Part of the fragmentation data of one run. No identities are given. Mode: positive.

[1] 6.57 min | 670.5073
670.4980 | 100; 666.9400 | 1; 629.3553 | 1; 603.3415 | 1; 601.3562 | 4
567.9341 | 1; 560.3770 | 3; 559.3809 | 10; 558.3752 | 31; 513.3919 | 1
448.2713 | 2; 447.2527 | 8; 446.2502 | 19; 428.2393 | 5; 335.1319 | 2
334.1277 | 6; 316.1169 | 3; 150.1268 | 2

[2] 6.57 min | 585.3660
583.4920 | 5; 581.4460 | 7; 545.3908 | 7; 347.1500 | 8; 346.1528 | 19
345.1549 | 100; 315.1757 | 8; 314.1818 | 20; 313.1859 | 93; 312.1773 | 58
295.1718 | 10; 263.1928 | 10; 136.1121 | 8

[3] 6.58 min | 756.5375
756.5308 | 100; 754.4722 | 7; 753.4680 | 16; 752.9954 | 1; 697.5463 | 2
696.5208 | 2; 647.4557 | 2; 643.4023 | 1; 576.4205 | 1; 575.4260 | 2
554.3893 | 1; 388.8523 | 1; 320.1510 | 2; 164.1362 | 1; 151.1310 | 2
150.1279 | 4

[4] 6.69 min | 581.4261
581.4203 | 74; 579.6677 | 18; 579.4551 | 13; 578.6559 | 36; 578.4338 | 7
577.4342 | 14; 539.4254 | 5; 474.2929 | 4; 368.8977 | 7; 343.2088 | 17
342.2122 | 31; 341.2124 | 100; 315.1849 | 18; 314.1912 | 15; 313.1819 | 74
291.2289 | 6; 263.1943 | 7

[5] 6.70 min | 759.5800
759.5699 | 100; 757.5636 | 34; 757.0246 | 25; 756.5291 | 9; 648.4446 | 15
647.4463 | 44; 646.4588 | 6; 608.4198 | 5; 536.3253 | 14; 535.3174 | 29
534.3183 | 5; 516.3710 | 5; 432.2289 | 7; 431.2560 | 5; 405.1914 | 11
347.2247 | 5; 333.1173 | 5; 150.1305 | 7

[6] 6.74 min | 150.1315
150.1279 | 100; 148.1111 | 1; 136.1061 | 7; 135.1037 | 63; 134.0956 | 10
122.0968 | 1; 120.0808 | 3

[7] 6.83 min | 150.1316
150.1295 | 100; 136.1082 | 5; 135.1051 | 61; 134.0966 | 13; 122.0946 | 1
121.0861 | 1; 120.0826 | 2

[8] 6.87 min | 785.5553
785.5540 | 100; 784.0170 | 2; 783.6135 | 2; 783.2327 | 2; 781.5557 | 2
764.8430 | 2; 501.3461 | 1; 442.9732 | 2; 226.9583 | 1

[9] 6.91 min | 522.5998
522.5955 | 100; 520.4272 | 3; 483.3647 | 5; 482.3379 | 3; 481.3467 | 3
270.3168 | 3

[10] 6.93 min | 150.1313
150.1293 | 100; 136.1085 | 5; 135.1055 | 52; 134.0971 | 10; 120.0790 | 1

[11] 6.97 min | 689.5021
689.5002 | 100; 687.4885 | 10; 623.4955 | 6; 580.4091 | 15; 579.3918 | 44
578.3790 | 27; 577.3698 | 39; 534.3998 | 10; 467.2725 | 12; 465.2435 | 18
449.2500 | 13; 421.2466 | 10

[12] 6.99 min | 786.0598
783.8517 | 19; 783.5520 | 24; 782.8600 | 17; 781.7294 | 19; 780.7317 | 27
775.1766 | 18; 730.5264 | 21; 729.5248 | 100; 698.3364 | 23; 677.4095 | 80
675.4438 | 19; 674.4486 | 36; 617.4045 | 40; 354.1598 | 26; 353.1614 | 37
297.0963 | 53; 279.0904 | 62; 261.0819 | 18

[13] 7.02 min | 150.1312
150.1293 | 100; 136.1077 | 7; 135.1056 | 57; 134.0965 | 11; 120.0816 | 3

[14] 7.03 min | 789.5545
789.5494 | 100; 787.5973 | 10; 786.5820 | 20; 731.5300 | 5; 730.5281 | 20
729.5293 | 41; 678.4327 | 10; 677.4290 | 16; 674.4559 | 8; 619.4083 | 5
618.4028 | 10; 617.4059 | 21; 506.2759 | 7; 505.2781 | 18; 353.1620 | 5
297.0982 | 18; 279.0890 | 21; 261.0803 | 6

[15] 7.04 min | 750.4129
712.3815 | 16; 711.3770 | 54; 710.3816 | 48; 709.3758 | 100; 696.3491 | 4
695.3454 | 13; 694.3506 | 11; 693.3503 | 22; 655.3135 | 3; 654.3259 | 2
653.3135 | 6; 632.4199 | 3; 631.4187 | 2; 521.2159 | 3; 487.1799 | 4
387.2114 | 3; 333.0646 | 3; 331.1402 | 2

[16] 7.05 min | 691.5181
691.5089 | 100; 689.4980 | 44; 667.7653 | 5; 651.4402 | 4; 581.3742 | 3
580.3922 | 7; 579.3854 | 18; 578.3730 | 8; 577.3688 | 35; 467.2645 | 8
466.2475 | 5; 465.2444 | 12; 449.2348 | 3; 337.1370 | 4; 226.9580 | 3
150.1289 | 3

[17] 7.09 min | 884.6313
884.6222 | 100; 825.5989 | 16; 824.5964 | 43; 772.4946 | 22; 714.4626 | 7
713.4842 | 17; 712.4691 | 41; 629.4114 | 8; 600.3518 | 17; 488.2200 | 13
445.2623 | 9; 374.1606 | 15; 330.1683 | 8; 303.1763 | 8; 300.1555 | 13
283.1494 | 9; 282.1505 | 9; 216.9155 | 8

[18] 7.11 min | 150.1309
150.1300 | 100; 136.1089 | 10; 135.1064 | 65; 134.0979 | 13; 122.0929 | 1
120.0827 | 2

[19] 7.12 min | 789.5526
789.5561 | 100; 787.5911 | 8; 786.5979 | 11; 730.5412 | 15; 729.5349 | 25
678.4324 | 13; 677.4280 | 14; 674.4692 | 8; 619.4150 | 7; 618.4045 | 11
617.4083 | 26; 505.2852 | 12; 297.1001 | 44; 280.0915 | 11; 279.0886 | 49
261.0784 | 10; 251.0937 | 10; 233.0835 | 10

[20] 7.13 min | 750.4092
712.3840 | 16; 711.3845 | 60; 710.3904 | 58; 709.3860 | 100; 696.3655 | 4
695.3549 | 10; 694.3616 | 12; 693.3550 | 28; 677.3224 | 2; 655.3218 | 3
654.3243 | 2; 653.3246 | 4; 637.2917 | 3; 631.4305 | 3; 487.1819 | 3
469.3056 | 2; 387.2128 | 4; 335.0695 | 2

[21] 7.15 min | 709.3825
705.5289 | 6; 671.4453 | 4; 670.4531 | 47; 669.4467 | 100; 645.5330 | 4
576.4628 | 7; 535.3616 | 4; 212.1369 | 5; 150.1237 | 11

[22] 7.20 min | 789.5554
789.5515 | 100; 730.5304 | 14; 729.5338 | 37; 679.4374 | 13; 678.4442 | 15
677.4230 | 17; 618.4059 | 21; 617.4050 | 26; 506.2846 | 11; 505.2776 | 15
393.1602 | 10; 353.1640 | 10; 298.1034 | 11; 297.1004 | 37; 279.0907 | 89
261.0820 | 19; 251.0973 | 17; 233.0777 | 14

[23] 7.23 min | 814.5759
814.5732 | 100; 812.6058 | 2; 811.5620 | 2; 735.8746 | 2; 533.4163 | 2
404.9152 | 2; 150.1300 | 7

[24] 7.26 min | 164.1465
164.1451 | 100; 149.1446 | 6; 136.1154 | 5; 135.1045 | 54; 134.0990 | 20

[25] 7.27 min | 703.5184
703.5159 | 100; 701.5170 | 1; 648.4557 | 1; 593.3948 | 2; 592.3889 | 12
591.3873 | 33; 535.3193 | 1; 480.2700 | 2; 479.2607 | 12; 461.2534 | 2
434.2924 | 1; 367.1359 | 2; 350.1593 | 1; 349.1252 | 1; 322.1786 | 1
304.1616 | 1; 293.0723 | 1; 226.9539 | 2

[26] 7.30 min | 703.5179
703.5124 | 100; 593.3953 | 2; 592.3912 | 10; 591.3853 | 33; 535.3281 | 1
517.3051 | 1; 480.2631 | 4; 479.2632 | 9; 462.2811 | 1; 461.2496 | 3
434.2891 | 1; 367.1371 | 2; 322.1618 | 1; 304.1618 | 1; 287.1519 | 1
286.1446 | 2; 245.1194 | 1; 226.9486 | 1

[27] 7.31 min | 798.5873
798.5871 | 100; 688.4775 | 13; 687.4544 | 35; 686.4583 | 40; 631.4013 | 10
576.3507 | 8; 575.3277 | 25; 574.3387 | 16; 556.3287 | 5; 518.2702 | 6
500.2592 | 6; 463.1991 | 18; 462.2054 | 17; 444.2040 | 5; 429.7812 | 8
388.1356 | 5; 151.1336 | 8; 150.1283 | 15

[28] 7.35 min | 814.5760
814.5747 | 100; 812.5579 | 8; 812.0690 | 8; 811.6240 | 7; 810.6271 | 18
809.6508 | 6; 537.3889 | 8; 150.1306 | 44

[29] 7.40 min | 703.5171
703.5090 | 100; 701.4810 | 3; 592.3906 | 13; 591.3808 | 37; 537.3949 | 3
480.2783 | 5; 479.2607 | 11; 462.2908 | 5; 461.2720 | 3; 434.2902 | 7
350.1637 | 5; 322.1628 | 10; 306.2598 | 2; 305.1635 | 3; 304.1543 | 5
286.1454 | 11; 245.1186 | 4; 185.1010 | 3

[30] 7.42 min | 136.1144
136.1133 | 100; 134.0997 | 12; 121.0914 | 19; 120.0796 | 14

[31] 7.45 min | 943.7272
943.7219 | 100; 940.6663 | 9; 939.6571 | 27; 832.5912 | 18; 831.5996 | 52
720.4609 | 25; 719.4686 | 38; 702.4577 | 8; 701.4551 | 11; 530.2533 | 9
521.2935 | 10; 495.2266 | 11; 478.2153 | 13; 391.2809 | 18; 279.1552 | 9
226.9521 | 19; 158.9671 | 9; 150.1321 | 8

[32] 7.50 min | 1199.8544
687.2146 | 5; 686.2092 | 15; 685.2086 | 46; 540.2100 | 2; 539.2173 | 6
538.2186 | 28; 537.2149 | 100

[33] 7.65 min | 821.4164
819.2920 | 5; 687.2160 | 22; 686.9206 | 7; 686.2081 | 30; 685.2059 | 100
570.2248 | 7; 164.0902 | 19; 161.0574 | 10

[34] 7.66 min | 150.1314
150.1289 | 100; 136.1077 | 7; 135.1049 | 75; 134.0966 | 13; 120.0821 | 3

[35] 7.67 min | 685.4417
685.4388 | 100; 685.0623 | 1

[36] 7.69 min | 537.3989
537.3981 | 100; 535.3828 | 7

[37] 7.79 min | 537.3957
537.3983 | 100; 535.3819 | 5; 534.3632 | 7; 497.3835 | 11; 497.2866 | 9

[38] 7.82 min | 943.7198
943.7289 | 100; 885.7197 | 6; 833.6018 | 10; 832.5897 | 20; 831.5931 | 22
720.4705 | 20; 719.4645 | 27; 702.4686 | 9; 608.3531 | 12; 607.3530 | 12
590.3387 | 7; 589.3325 | 7; 495.2232 | 8; 477.2223 | 10; 391.2780 | 9
383.7116 | 8; 379.1924 | 8; 226.9524 | 13

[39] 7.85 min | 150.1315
150.1301 | 100; 136.1078 | 8; 135.1057 | 54; 134.0972 | 11; 122.0990 | 1
120.0823 | 3

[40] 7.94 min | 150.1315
150.1293 | 100; 136.1086 | 7; 135.1055 | 61; 134.0970 | 13; 120.0816 | 3

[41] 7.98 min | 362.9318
360.3564 | 23; 226.9504 | 33; 158.9649 | 100

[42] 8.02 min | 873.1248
873.1142 | 100; 870.8276 | 3; 870.6257 | 3; 758.5048 | 3; 598.8472 | 3
569.3652 | 4; 546.6716 | 3; 212.1192 | 8

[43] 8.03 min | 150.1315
150.1294 | 100; 136.1084 | 8; 135.1053 | 62; 134.0968 | 11; 120.0806 | 2

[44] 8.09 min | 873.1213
870.6481 | 68; 853.5623 | 73; 807.6850 | 46; 679.0168 | 81; 652.4721 | 69
362.9261 | 100; 213.1181 | 61; 212.1256 | 76

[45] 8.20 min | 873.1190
873.1157 | 100; 870.6315 | 6; 851.6484 | 7; 462.8553 | 5; 420.8855 | 5
362.9161 | 6; 336.9276 | 7; 242.1204 | 7; 226.9510 | 5; 212.1173 | 19

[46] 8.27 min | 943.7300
833.5890 | 28; 832.6039 | 27; 831.5929 | 100; 720.4662 | 15; 719.4642 | 81
608.3394 | 15; 607.3339 | 79; 589.3267 | 63; 477.1951 | 35; 151.1951 | 21

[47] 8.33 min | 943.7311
833.6017 | 20; 832.5848 | 71; 831.5867 | 100; 721.4788 | 10; 720.4703 | 30
719.4554 | 71; 701.4500 | 18; 608.3426 | 37; 607.3313 | 53; 592.3422 | 10
590.3348 | 13; 589.3334 | 27; 496.2113 | 21; 495.2167 | 42; 477.2073 | 22

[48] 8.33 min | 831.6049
830.0745 | 16; 829.6039 | 20; 779.9965 | 25; 775.5147 | 18; 720.4929 | 64
719.4661 | 100; 645.3726 | 44; 608.3359 | 36; 607.3361 | 79; 589.3307 | 18
546.3094 | 28; 533.2592 | 30; 495.2197 | 39; 478.1868 | 30; 226.9526 | 58
200.9486 | 23; 150.1230 | 34

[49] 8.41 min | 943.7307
941.6909 | 13; 889.9585 | 12; 862.0182 | 12; 833.6024 | 8; 832.6002 | 68
831.5943 | 100; 721.4695 | 18; 720.4756 | 65; 719.4696 | 72; 701.4528 | 15
608.3459 | 24; 607.3506 | 44; 590.3608 | 11; 589.3352 | 24; 495.2203 | 28
477.2048 | 27; 451.2364 | 11; 383.0892 | 13

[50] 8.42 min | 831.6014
831.5952 | 100; 830.1011 | 3; 829.5861 | 4; 775.5328 | 5; 722.4832 | 3
720.4668 | 10; 719.4730 | 22; 663.4024 | 5; 645.3724 | 5; 608.3465 | 5
607.3407 | 18; 533.2814 | 4; 508.2885 | 4; 495.2341 | 4; 489.2134 | 4
477.1966 | 5; 226.9566 | 4; 150.1284 | 7

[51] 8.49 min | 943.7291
841.9447 | 12; 833.2603 | 26; 832.2438 | 72; 831.2416 | 63; 777.0256 | 12
721.1722 | 11; 720.1700 | 42; 719.1589 | 100; 701.1771 | 18; 673.2231 | 15
609.0793 | 12; 608.0852 | 18; 607.0900 | 61; 590.0729 | 14; 589.0878 | 49
497.0028 | 9; 495.0104 | 31; 477.0071 | 13

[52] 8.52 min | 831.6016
829.2571 | 26; 749.8383 | 41; 721.1708 | 41; 720.1700 | 65; 719.1673 | 100
664.1497 | 25; 661.1802 | 45; 609.0723 | 39; 608.1163 | 66; 607.0970 | 48
589.0990 | 30; 533.0424 | 47; 495.0065 | 42; 420.9711 | 36; 216.8333 | 61

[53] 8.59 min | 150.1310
136.0505 | 11; 135.0488 | 100; 134.0403 | 20; 122.0448 | 2; 121.0346 | 1
120.0318 | 3

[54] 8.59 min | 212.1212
196.0174 | 14; 195.0107 | 100; 171.0127 | 6; 168.0091 | 9; 120.0118 | 22
119.0111 | 72

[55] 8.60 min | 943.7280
940.2449 | 13; 833.2510 | 24; 832.2466 | 40; 831.2476 | 100; 720.1683 | 35
719.1756 | 62; 701.1639 | 15; 607.0895 | 80; 590.7324 | 10; 589.0864 | 25
496.0137 | 10; 495.0159 | 19; 477.0132 | 11; 443.3679 | 10; 382.9388 | 12
226.8622 | 13; 216.8364 | 12; 193.0581 | 10

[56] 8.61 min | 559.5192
557.2800 | 46; 557.1405 | 49; 357.7451 | 31; 226.8598 | 90; 218.8277 | 58
216.8383 | 100; 158.9004 | 89; 148.8736 | 38; 111.9135 | 48

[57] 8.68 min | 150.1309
150.1297 | 100; 136.1087 | 7; 135.1053 | 58; 134.0982 | 11; 120.0807 | 3

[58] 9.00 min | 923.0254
811.0688 | 19; 796.0530 | 24; 791.0064 | 16; 789.9865 | 88; 740.8763 | 20
677.9791 | 100; 624.6705 | 20; 615.2903 | 19; 565.9746 | 19; 563.9635 | 20
526.8674 | 19; 454.9428 | 19; 453.9513 | 66; 339.9227 | 19; 321.9308 | 28
319.9406 | 25; 250.9150 | 26

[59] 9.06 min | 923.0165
923.0126 | 100; 791.9692 | 20; 789.9914 | 87; 678.9756 | 27; 677.9690 | 67
675.9528 | 34; 657.9662 | 46; 604.7266 | 41; 586.9577 | 30; 568.9518 | 39
566.9294 | 23; 565.9545 | 70; 545.9589 | 67; 454.9340 | 26; 453.9500 | 32
321.9243 | 41; 319.9293 | 32

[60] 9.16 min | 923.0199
923.0170 | 100; 917.0919 | 21; 789.9958 | 49; 695.9194 | 21; 693.3688 | 22
681.8438 | 31; 677.9776 | 78; 657.9462 | 31; 626.2656 | 26; 565.9544 | 70
543.9348 | 20; 453.9570 | 20; 433.9366 | 28; 321.9482 | 31

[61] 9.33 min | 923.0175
923.0099 | 100; 807.9722 | 21; 790.9970 | 13; 789.9908 | 53; 678.9601 | 20
677.9785 | 46; 657.9976 | 23; 655.9704 | 12; 637.9714 | 18; 565.9536 | 38
545.9710 | 33; 433.9346 | 12; 411.9316 | 24; 341.9332 | 11; 321.9283 | 41
250.9223 | 11; 247.9275 | 25; 246.9448 | 21

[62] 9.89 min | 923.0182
923.0092 | 100; 891.5830 | 16; 823.8475 | 17; 790.9987 | 46; 789.9923 | 90
749.6669 | 18; 709.3145 | 17; 677.9739 | 52; 657.9587 | 22; 565.9621 | 17
563.9719 | 25; 546.9561 | 16; 545.9526 | 21; 433.9404 | 37; 431.9437 | 19
321.9326 | 42; 249.9066 | 13; 175.9888 | 17

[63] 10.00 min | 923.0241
923.0319 | 62; 789.9940 | 62; 764.4453 | 12; 734.3393 | 15; 677.9881 | 100
657.9868 | 22; 565.9659 | 22; 553.9973 | 11; 545.9733 | 19; 543.9670 | 20
453.9367 | 13; 341.9367 | 18; 321.9337 | 22; 319.9276 | 12; 238.9622 | 15
175.9983 | 15

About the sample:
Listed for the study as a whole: unidentified soil organisms, unidentified plant colonizing microorganisms
Instrument: micrOTOF-Q II
Preparation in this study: Swabs soaked in ethyl acetate used to sample plant surfaces and soil; extracts analysed by LC-MS on a micrOTOF-Q II.
Sample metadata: extract: ethyl acetate; material: leaf swab
Title: Tomato Plant 3D Swabs with controls
Keywords: plants, microbiome, soil
Accession: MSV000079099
